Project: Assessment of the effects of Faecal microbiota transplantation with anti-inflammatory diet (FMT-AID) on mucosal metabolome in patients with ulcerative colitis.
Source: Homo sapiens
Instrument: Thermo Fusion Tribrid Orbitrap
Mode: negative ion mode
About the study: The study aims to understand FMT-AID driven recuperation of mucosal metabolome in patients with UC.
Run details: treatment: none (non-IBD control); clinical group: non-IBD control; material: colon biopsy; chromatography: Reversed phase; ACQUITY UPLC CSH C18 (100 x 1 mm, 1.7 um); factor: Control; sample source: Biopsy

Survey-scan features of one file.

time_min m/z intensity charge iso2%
9.93 690.3972 2.5e5 1 15
9.93 303.2205 2.4e5 1 -
9.93 349.2390 1.7e5 1 -
9.93 532.2898 1.2e5 - -
9.93 538.2696 1.0e5 1 30
9.93 401.1643 9.3e4 - -
9.93 490.1677 8.3e4 - -
9.93 806.5338 6.5e4 1 -
9.93 301.6730 6.4e4 - -
9.93 451.1644 6.1e4 - -
9.93 304.8068 5.9e4 - -
9.93 565.2881 5.5e4 - -
9.93 281.1767 4.3e4 - -
9.93 480.2729 3.2e4 - -
9.93 418.1819 3.0e4 - -
9.93 477.2027 2.9e4 - -
9.93 277.1233 2.1e4 - -
9.93 361.0312 2.0e4 - -
9.93 245.1760 1.8e4 - -
9.96 319.2282 2.3e5 1 -
9.96 259.2434 1.5e5 1 -
9.96 480.3285 1.4e5 1 -
9.96 75.8082 1.2e5 - -
9.96 75.8089 6.5e4 - -
9.96 255.2332 6.2e4 - -
9.96 448.1564 5.1e4 - -
9.96 349.2028 5.1e4 - -
9.96 75.9335 4.9e4 - -
9.96 343.2131 4.8e4 - -
9.96 697.4438 4.7e4 - -
9.96 706.3926 4.6e4 1 -
9.96 432.1613 4.5e4 - -
9.96 76.0585 4.3e4 - -
9.96 399.2215 4.3e4 - -
9.96 717.4393 3.9e4 - -
9.96 564.2716 3.9e4 - -
9.96 183.0299 2.8e4 - -
9.96 317.2123 2.8e4 - -
9.96 359.2232 2.7e4 - -
9.96 709.4001 2.3e4 - -
